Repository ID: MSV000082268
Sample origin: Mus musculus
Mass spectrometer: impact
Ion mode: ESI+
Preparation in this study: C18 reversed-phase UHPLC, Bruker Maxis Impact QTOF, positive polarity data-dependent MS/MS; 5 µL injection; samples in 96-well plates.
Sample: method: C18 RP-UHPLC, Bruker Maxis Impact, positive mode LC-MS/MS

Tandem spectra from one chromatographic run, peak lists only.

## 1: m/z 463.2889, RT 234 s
86.0955 22
120.0795 100
121.0827 9
132.1006 3
191.1166 89
192.1198 12
199.1794 2
219.1114 37
220.1142 5
233.1635 10
245.1846 20
246.1878 3
261.1582 3
332.1953 2

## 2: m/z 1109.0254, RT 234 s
86.0955 4
183.1478 14
184.1067 5
205.0956 4
211.1426 21
212.1015 34
309.1535 5
316.1480 8
318.1791 6
394.2429 4
413.2004 6
415.2317 78
416.2348 19
422.2374 10
527.2429 10
546.2706 8
624.2943 5
737.3784 8
845.4052 14
845.9071 11
846.4073 6
848.9079 4
849.4102 4
942.4447 4
950.9526 50
951.4541 45
951.9550 26
952.4559 12
952.9578 4
1006.4796 6
1006.9807 6
1007.4888 7
1007.9931 5
1100.0155 4
1100.5167 4
1109.0255 100

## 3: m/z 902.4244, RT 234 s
120.0794 12
136.0742 5
199.1062 6
207.1114 9
227.1011 19
228.1042 2
235.1061 33
236.1092 4
243.1324 5
261.1411 4
283.1423 7
311.1367 3
337.1529 4
340.1846 3
358.1953 100
359.1983 19
360.2003 2
382.1740 45
383.1770 11
390.1645 2
517.2417 6
518.2447 2
521.2574 19
522.2604 5
545.2359 9
546.2391 3
642.2883 2
668.3247 3
902.4244 12

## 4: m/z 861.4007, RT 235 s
70.0648 4
120.0793 4
136.0743 18
157.0956 10
166.0848 6
183.1477 5
185.0908 23
211.1427 3
253.1165 17
254.1200 2
268.1639 5
299.1372 38
300.1405 8
327.1322 53
328.1352 11
332.1586 5
350.1691 100
351.1725 21
352.1746 3
369.2117 6
421.2061 9
422.2072 3
426.2003 16
427.2033 4
479.2584 3
497.2692 9
498.2717 2
523.2515 3
632.3367 2
636.3359 3
637.2787 3
660.3310 6
737.3054 3
761.3774 3
794.4036 4
800.3414 3

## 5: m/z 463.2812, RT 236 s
86.0940 22
120.0775 100
121.0806 10
132.0986 3
191.1132 81
192.1161 10
219.1075 32
220.1107 4
233.1591 9
245.1801 17
246.1835 3
261.1543 3

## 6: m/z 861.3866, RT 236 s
70.0632 3
120.0774 4
136.0719 20
157.0932 11
166.0825 6
167.0790 2
183.1444 5
185.0876 24
211.1391 3
253.1125 17
268.1593 5
299.1324 42
300.1351 7
327.1263 53
328.1299 11
332.1530 5
350.1632 100
351.1667 21
352.1690 3
369.2051 6
386.2299 3
421.1983 9
426.1928 15
427.1961 4
479.2498 3
497.2603 9
498.2625 3
523.2418 3
636.3239 3
637.2681 3
660.3193 6
661.3226 3
737.2946 3
761.3654 3
794.3897 4
800.3276 2

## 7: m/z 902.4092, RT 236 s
120.0772 14
136.0722 7
199.1028 7
207.1080 10
227.0971 20
228.1001 2
235.1021 36
236.1051 5
243.1284 5
261.1373 4
283.1375 8
311.1312 3
337.1475 5
340.1792 3
358.1894 100
359.1921 18
360.1938 2
382.1675 46
383.1700 11
390.1577 3
517.2336 6
518.2366 2
521.2487 17
522.2521 5
545.2261 8
546.2288 3
668.3121 2
902.4094 9

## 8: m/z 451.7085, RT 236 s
70.0633 8
84.0440 2
86.0946 5
102.0503 4
119.0465 4
120.0771 52
121.0822 4
132.0982 14
136.0721 100
137.0755 11
141.0970 3
169.0924 7
180.0958 7
197.1238 4
199.1058 11
207.1070 54
208.1111 6
227.0962 20
233.1245 3
235.1023 47
236.1061 4
243.1265 8
244.1269 3
245.1183 3
261.1186 2
283.1367 17
284.1383 5
298.1325 3
301.1492 3
332.1666 2
337.1459 3
341.1808 2
358.1902 7
382.1635 9
383.1668 3
436.2629 2

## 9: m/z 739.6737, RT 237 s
70.0633 9
86.0940 16
129.0984 11
146.0561 11
159.0875 17
167.0777 12
175.0666 5
183.1449 32
184.1036 12
185.0879 8
188.0661 100
189.0697 15
203.0615 11
205.0924 42
211.1392 21
212.0979 51
213.1024 6
217.1286 13
226.1493 12
233.0904 13
245.1223 8
261.0849 5
263.1330 58
264.1354 9
309.1475 9
316.1414 10
318.1746 10
325.1794 5
326.1635 5
394.2367 5
415.2250 23
416.2278 5
422.2299 10
610.8066 6
669.3013 5
714.3648 9

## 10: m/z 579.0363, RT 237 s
70.0615 12
84.0765 5
86.0916 4
103.0489 4
120.0743 100
121.0775 11
129.0953 24
136.0678 4
141.0952 7
143.1101 5
147.1046 5
157.1253 4
169.0884 10
186.1137 6
199.0975 19
201.1105 6
217.1227 26
218.1246 4
219.1380 10
227.0918 27
228.0942 4
229.1049 3
234.1333 12
240.1226 5
244.0812 4
245.1160 11
247.1323 6
267.1360 39
268.1387 9
295.1299 24
296.1342 6
326.1548 12
343.1449 3
394.1930 8
465.2281 4
535.2662 4

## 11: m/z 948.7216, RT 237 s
86.0918 47
129.0955 49
136.0686 89
147.0690 51
181.0884 33
229.0816 29
233.1167 67
243.0973 27
260.1476 33
261.1107 88
292.1149 75
357.1343 35
408.2089 27
420.1671 38
424.1655 55
450.7459 33
464.7455 38
495.1992 35
635.3195 48
635.8205 34
643.8330 36
690.8328 27
699.3459 100
699.8473 67
700.3478 31
764.3676 28
772.8771 55
773.3766 40
815.4024 39
829.4172 43
829.9155 32
928.4794 64
929.4810 35
936.9724 54
937.4700 62
937.9707 34

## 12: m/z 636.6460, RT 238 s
86.0920 10
102.0493 9
110.0646 16
115.0801 10
136.0685 7
155.0847 9
183.1020 5
200.1283 6
226.1064 18
228.1235 8
244.0807 17
249.0853 7
253.1545 5
266.1125 27
267.1281 6
299.1570 6
305.1237 8
322.1708 11
323.1311 21
324.1329 5
331.1590 11
338.1177 7
355.1434 16
357.1585 6
358.1188 9
395.6765 18
396.1779 8
408.2151 23
409.2155 6
435.2496 11
436.2094 100
437.2121 25
471.1980 6
533.2585 8
548.3284 7
550.2823 7

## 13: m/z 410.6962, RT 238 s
84.0402 2
84.0761 2
102.0488 2
117.0269 4
119.0425 6
120.0751 16
121.0759 3
136.0680 15
137.0712 5
144.0583 3
145.0206 42
146.0246 5
147.0361 43
148.0391 4
149.0530 4
177.0457 100
178.0493 9
193.0875 2
217.1209 3
218.1080 4
219.1380 6
235.1333 9
247.1352 3
248.1144 2
249.1464 6
259.1167 6
265.1395 6
277.1427 4

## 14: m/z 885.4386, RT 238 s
86.0915 17
101.0654 31
120.0751 23
136.0683 88
155.0719 17
183.1410 27
186.0782 23
211.1338 20
219.1384 16
249.1479 100
250.1513 15
268.1519 23
277.1404 47
292.1160 23
310.1981 15
349.1324 15
351.1873 35
377.1297 15
379.1784 33
405.1937 52
406.1954 16
407.1729 17
462.2108 29
478.2439 25
489.2470 21
527.1995 16
654.8359 19
655.3350 16
738.3713 21
738.8635 22
747.3712 34
747.8712 25
771.4002 15
772.3578 83
773.3637 31
885.4400 85

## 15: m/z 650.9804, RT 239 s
70.0610 7
72.0765 4
120.0731 100
121.0763 10
129.0941 13
141.0936 15
169.0871 20
186.1124 8
199.0960 17
216.0853 3
217.1207 32
218.1233 4
219.1362 83
220.1395 13
227.0891 39
228.0920 5
240.1203 5
243.1202 5
244.0785 6
245.1139 15
247.1296 38
248.1330 7
316.1474 5
318.1625 5
326.1520 20
333.1734 4
374.1500 6
375.1622 3
445.2181 4
462.2070 5
471.1967 4
473.2109 5
544.9286 4
545.2628 5
602.3158 4
629.2908 3

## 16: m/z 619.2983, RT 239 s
70.0611 4
120.0731 80
121.0763 8
141.0933 10
147.1036 5
169.0869 14
199.0960 10
204.1220 15
217.1206 33
218.1234 5
219.1362 100
220.1392 16
227.0893 40
228.0922 5
245.1141 22
247.1295 58
248.1323 10
298.1577 5
316.1471 6
318.1625 10
326.1521 35
327.1550 6
338.6673 7
351.1824 27
352.1848 6
374.1496 8
445.2186 8
450.2451 13
460.7208 17
461.2225 11
471.1960 8
473.2119 11
496.2368 11
496.7382 7
570.2587 6
579.2799 4

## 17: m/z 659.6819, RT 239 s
84.0392 11
86.0912 15
101.0644 18
129.0939 88
130.0569 33
132.0726 9
132.0934 10
159.0819 100
160.0848 13
169.0866 8
183.1013 9
187.0753 9
200.1273 31
204.1011 11
231.1566 21
240.1197 8
242.1356 11
270.1095 8
298.1004 20
315.1262 20
425.7243 13
439.7205 53
440.2215 26
440.7235 10
496.2586 30
496.7606 19
539.2803 27
539.7817 19
540.2828 9
552.7969 10
595.8189 28
596.3207 17
616.8242 13
617.3257 9
652.3571 16
652.8581 14

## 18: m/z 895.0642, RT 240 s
120.0734 16
159.1033 13
187.0966 13
212.1267 13
226.1054 14
231.1565 10
278.1342 10
295.1227 18
295.1581 10
296.1419 14
313.1325 12
323.1523 42
367.2134 10
382.1859 10
392.1697 62
393.1721 14
395.2050 22
410.1795 39
481.2489 10
491.2319 27
509.2417 12
526.2393 23
543.2808 16
580.7211 17
581.2239 11
640.3283 100
641.3311 33
673.2986 16
685.7836 22
686.2854 17
798.2881 12
833.3510 10
874.3767 11
882.8826 19
883.3857 18
883.8856 11

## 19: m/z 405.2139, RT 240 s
70.0611 8
86.0909 31
98.0167 5
110.0175 7
112.0786 14
113.0992 8
115.0806 11
120.0730 100
121.0780 7
130.0575 6
138.0819 14
141.0936 33
155.1084 30
157.0989 6
159.0803 10
166.0763 30
167.0799 7
170.0503 7
183.1029 15
183.1245 11
185.0943 12
200.1265 30
209.1510 8
217.1191 5
253.1508 54
254.1491 7
259.1397 21
270.1768 11
279.1561 8
280.1589 8
288.1850 8
305.1404 13
313.1373 9
314.6603 7
322.1699 15
353.1844 5

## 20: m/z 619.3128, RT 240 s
70.0625 5
120.0759 84
121.0793 9
141.0967 11
147.1068 5
169.0910 14
199.1007 11
204.1270 17
217.1257 33
218.1288 5
219.1414 100
220.1445 15
227.0945 43
228.0972 6
245.1198 22
247.1353 56
248.1384 10
298.1639 6
316.1543 5
318.1703 9
326.1599 36
327.1627 7
338.6753 7
351.1907 27
352.1936 6
374.1584 9
445.2293 8
450.2556 13
460.7314 16
461.2331 10
471.2073 8
473.2225 11
496.2487 11
496.7506 7
570.2721 5
579.2932 4

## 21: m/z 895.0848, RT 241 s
120.0756 17
159.1065 15
187.1009 13
212.1317 12
226.1107 14
231.1622 13
278.1402 11
295.1301 19
295.1644 11
296.1498 12
313.1394 12
323.1603 44
367.2210 10
382.1950 10
392.1793 65
393.1809 14
394.1936 10
395.2146 23
410.1895 40
491.2440 30
509.2537 12
526.2518 23
543.2942 17
580.7352 17
601.3135 43
602.3152 12
640.3436 100
641.3463 37
673.3136 18
685.8001 23
686.3026 16
798.3076 13
874.3955 12
882.9044 20
883.4064 20
883.9065 11

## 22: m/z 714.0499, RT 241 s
84.0410 9
86.0931 13
101.0669 16
129.0972 94
130.0598 30
132.0759 8
132.0967 9
136.0704 20
159.0858 100
160.0890 12
170.0532 7
183.1066 7
187.0797 11
200.1320 28
204.1061 13
207.1051 12
231.1624 23
235.0993 8
242.1409 12
270.1142 7
298.1082 24
315.1345 25
341.2067 8
363.1904 12
439.7314 14
496.2711 9
503.7746 10
556.7953 9
616.8456 7
620.8217 51
621.3229 35
621.8235 15
663.3638 8
677.3618 48
677.8629 37
678.3637 17

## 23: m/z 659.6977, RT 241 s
72.0784 8
84.0420 11
86.0927 24
101.0674 22
120.0752 12
129.0975 100
130.0611 23
132.0750 11
136.0699 25
159.0854 90
169.0945 10
183.1055 13
200.1322 30
204.1050 11
231.1620 21
242.1418 10
267.1402 11
295.1320 9
298.1102 17
315.1351 16
425.7377 9
439.7312 27
440.2328 21
464.2608 10
496.2730 28
496.7684 15
539.2937 26
539.7908 23
595.8333 18
596.3394 11
596.8371 9
616.8395 8
617.3411 8
652.3716 9
652.8696 9
653.3733 9

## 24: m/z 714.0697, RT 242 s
84.0434 12
86.0950 17
101.0697 18
120.0792 8
129.1008 99
130.0633 32
132.0783 8
132.0997 7
136.0741 25
159.0902 100
160.0932 13
183.1111 8
187.0840 8
200.1374 29
204.1115 12
207.1107 17
231.1687 19
235.1059 9
242.1487 11
270.1227 7
287.1470 7
298.1175 22
315.1427 24
344.1806 11
363.2015 10
439.7451 12
462.2647 7
496.2863 9
503.7920 9
556.8134 9
620.8389 51
621.3394 30
621.8421 12
677.3792 38
677.8802 31
678.3829 14

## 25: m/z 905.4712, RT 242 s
120.0791 6
169.0956 4
199.1066 3
217.1316 12
219.1470 5
227.1008 16
229.1166 3
245.1266 11
247.1400 9
279.1322 8
288.1685 4
296.1579 4
316.1635 8
318.1787 9
326.1678 4
344.1796 100
345.1824 17
346.1848 3
415.2307 7
420.2259 3
462.2643 2
471.2203 5
480.2745 3
491.2492 9
492.2502 2
534.3034 7
535.3072 2
562.2981 11
563.3018 5
588.2991 57
589.3017 19
590.3052 4
659.3361 17
660.3403 6
788.3912 2
905.4718 24

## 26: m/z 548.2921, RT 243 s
70.0643 11
86.0955 4
120.0793 100
121.0826 10
129.1010 21
141.1002 7
169.0958 9
183.1476 4
186.1223 13
199.1064 10
217.1317 25
219.1479 9
227.1008 22
240.1563 4
245.1268 13
247.1418 6
258.1425 7
267.1473 36
268.1512 7
276.1547 5
295.1420 23
296.1463 5
313.6903 8
314.1899 4
326.1692 11
327.6887 5
333.1900 4
362.2165 6
362.7169 4
376.2135 16
376.7155 9
394.2097 6
461.2681 9
462.2319 4
467.2521 8
467.7528 5

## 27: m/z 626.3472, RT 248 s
70.0653 5
120.0809 89
121.0839 10
129.1020 5
141.1025 11
144.1021 5
161.1293 6
169.0984 15
199.1080 10
217.1346 36
218.1499 24
219.1503 100
220.1537 17
227.1042 38
228.1063 6
245.1305 22
247.1454 52
248.1502 8
298.1767 7
318.1827 8
326.1727 31
345.6989 7
365.2210 23
366.2234 6
374.1728 8
445.2472 7
464.2918 8
467.7603 12
468.2598 9
471.2275 7
473.2437 10
503.2770 9
503.7783 5
593.3325 6
623.0351 27
624.0367 7

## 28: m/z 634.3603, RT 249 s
86.0970 8
119.0487 2
136.0760 100
137.0793 10
175.1198 10
193.0987 6
214.1546 2
221.0942 5
243.1361 4
249.1611 46
250.1637 8
258.1093 3
271.1803 3
277.1565 15
278.1588 2
288.2044 4
334.1790 16
335.1806 4
371.1954 5
401.2917 3
463.2232 3
469.2486 2
529.3493 7
536.2390 5

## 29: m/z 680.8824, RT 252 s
70.0656 5
110.0713 8
171.0775 5
183.1507 5
189.0885 8
217.0837 17
223.1572 3
229.1564 100
230.1592 13
244.0944 2
251.1523 6
316.1526 5
343.1636 3
365.1955 4
445.1959 3
461.2902 3
461.7395 2
478.2805 2
494.2394 4
559.2386 4
593.3093 3
607.3241 4
672.3257 6
673.3265 2

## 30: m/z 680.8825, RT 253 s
70.0657 6
110.0713 10
129.0662 2
171.0781 6
183.1510 5
189.0881 8
211.1454 3
217.0835 18
218.0858 2
223.1572 5
229.1564 100
230.1596 15
231.1619 2
244.0951 2
251.1520 7
316.1543 6
342.2401 2
343.1635 4
365.1960 5
405.1941 2
439.2936 2
445.1965 3
461.2903 3
478.2827 3
494.2387 4
559.2391 5
565.3118 2
593.3091 3
607.3237 4
672.3266 5
673.3269 2

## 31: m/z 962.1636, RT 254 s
120.0805 21
201.1248 31
212.1406 19
219.1355 53
226.1196 15
295.1419 27
323.1739 62
332.2208 26
382.2128 15
392.1956 100
393.1984 21
395.2329 23
410.2063 63
411.2100 14
481.2812 16
491.2638 53
492.2675 17
509.2757 33
526.2751 24
580.7598 18
622.3598 26
673.3432 24
685.8298 39
686.3290 27
798.3421 17
818.4008 17
840.4872 57
841.4912 21
845.0866 22
845.4210 24
845.7539 23
882.9415 22
883.4434 22
948.4623 45
948.9637 42
949.4681 22

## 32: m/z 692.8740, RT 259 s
120.0811 80
121.0842 8
169.0979 5
199.1092 6
204.1355 9
217.1350 17
219.1503 7
227.1042 26
245.1304 15
247.1453 7
267.1513 100
268.1547 20
295.1465 96
296.1498 22
298.1787 5
318.1837 5
326.1740 28
327.1761 5
351.2054 19
352.2081 4
374.1744 5
394.2159 29
395.2193 8
445.2476 6
450.2749 10
460.7506 9
461.2520 6
465.2534 5
471.2273 9
473.2429 9
496.2696 4
542.2989 3
570.2958 7
676.3722 42
677.3745 17
678.3776 4

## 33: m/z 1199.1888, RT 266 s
136.0757 6
181.0984 3
211.1453 3
231.1718 5
275.1043 3
292.1308 19
324.2303 3
421.1742 22
422.1772 5
441.3100 11
462.2690 3
615.8741 3
617.2963 5
730.3818 8
730.9590 8
731.3824 3
731.4591 7
731.9589 3
787.4045 3
795.4791 5
795.9808 4
825.9581 10
826.4595 8
826.9622 4
882.5000 9
883.0027 9
883.5029 5
941.0413 100
941.5425 100
942.0433 55
942.5460 27
943.0446 8
943.5457 3
1094.6771 3
1151.7025 6
1152.7032 4

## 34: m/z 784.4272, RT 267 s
120.0803 6
126.0216 7
199.1097 3
199.1490 3
208.0646 6
209.1339 4
213.1638 3
217.1340 7
219.1497 4
227.1040 18
227.1451 8
245.1301 7
247.1456 5
265.1557 4
298.1777 4
316.1669 4
318.1835 4
319.2445 9
326.1730 15
337.2549 35
338.2583 9
352.1619 3
415.2374 4
462.2703 100
463.2739 32
464.2711 10
471.2278 7
480.2802 13
481.2849 4
491.2536 29
492.2575 8
498.2916 3
562.3065 4
570.2979 5
735.3761 19
736.3809 9

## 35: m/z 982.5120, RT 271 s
120.0805 12
195.1141 7
211.1464 3
212.1399 5
216.0989 3
217.0834 5
226.1197 11
234.1113 3
245.1197 4
278.1516 7
295.1799 3
296.1620 7
323.1743 16
331.1643 24
332.1664 4
345.1797 8
367.2368 5
377.2216 4
395.2319 11
428.2177 100
429.2198 21
430.2227 4
442.2327 31
443.2344 6
498.2772 3
526.2717 12
575.2870 6
583.3297 4
645.3478 3
672.3229 4
673.3422 7
809.3792 5
922.4727 8
942.4989 3
942.8287 5
943.1653 4

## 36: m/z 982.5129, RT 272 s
120.0805 13
195.1144 7
212.1423 5
216.0999 4
217.0833 4
217.1338 3
226.1202 11
245.1164 5
278.1516 6
295.1794 5
296.1637 8
323.1737 15
324.1777 3
331.1642 21
345.1805 7
367.2353 5
377.2205 5
395.2317 12
428.2175 100
429.2207 24
430.2217 5
442.2326 32
443.2378 9
526.2729 10
527.2776 4
575.2820 5
583.3278 3
645.3437 3
672.3257 5
673.3405 7
809.3851 7
810.3894 3
922.4664 7
942.4977 3
942.8298 5
943.1672 3

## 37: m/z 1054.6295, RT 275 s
136.0760 18
181.0980 6
199.1818 13
211.1454 8
227.1771 24
231.1718 6
258.1102 11
292.1315 26
324.2308 5
390.2422 12
405.2167 7
407.2690 8
421.1751 24
441.3108 21
442.3135 5
518.3012 18
519.3016 6
534.2601 13
619.3491 10
647.3450 48
648.3478 16
730.9577 9
731.4597 7
843.4680 10
898.5584 5
939.0449 12
939.5457 13
940.0474 7
941.0426 7
941.5436 6
956.5524 12
957.5553 6
995.5870 10
996.0878 10
996.5888 6
1054.6292 100

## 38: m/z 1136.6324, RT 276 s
130.0505 3
147.0774 8
197.1298 3
217.1347 3
235.1447 2
245.1298 4
260.1625 9
296.1982 4
308.1982 3
340.1644 2
342.1836 10
343.1868 2
395.2690 2
409.2482 3
427.2740 3
428.2176 8
455.2692 13
456.2714 4
504.2845 6
537.3073 2
583.3286 2
601.3388 100
602.3414 34
603.3438 7
620.3444 2
638.3549 8
700.4061 7
701.4092 3
834.4772 3
887.9725 6
888.4756 6
888.9789 3
933.5504 5
934.5483 2
1032.6147 9
1033.6182 5

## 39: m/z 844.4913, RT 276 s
110.0714 6
183.1503 36
184.1530 4
187.1452 97
188.1484 10
211.1455 41
212.1478 5
215.1403 45
216.1434 6
217.0831 6
245.1879 11
251.1523 6
316.1535 5
316.1892 10
342.2415 100
343.2446 21
413.2057 6
431.2169 18
461.2909 5
494.2405 6
502.2909 6
512.2744 5
530.2859 8
552.3793 10
568.8063 4
607.3251 8
673.8738 6
674.3763 5
722.4009 7
722.9028 6
778.9442 7
779.4449 7
802.5253 5
809.3856 7
835.9857 5
844.4915 21

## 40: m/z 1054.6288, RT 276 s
136.0759 18
181.0979 7
199.1818 14
211.1452 8
227.1769 27
231.1720 7
258.1102 12
292.1312 28
324.2306 6
390.2415 14
405.2161 8
407.2684 8
421.1750 29
441.3104 23
442.3134 6
518.3012 20
519.3015 6
534.2593 14
619.3493 11
647.3450 54
648.3478 19
730.9573 9
731.4594 7
843.4675 10
898.5582 6
939.0440 13
939.5448 13
940.0471 7
941.0435 7
941.5442 6
956.5524 13
957.5558 7
995.5871 10
996.0892 10
996.5895 7
1054.6292 100
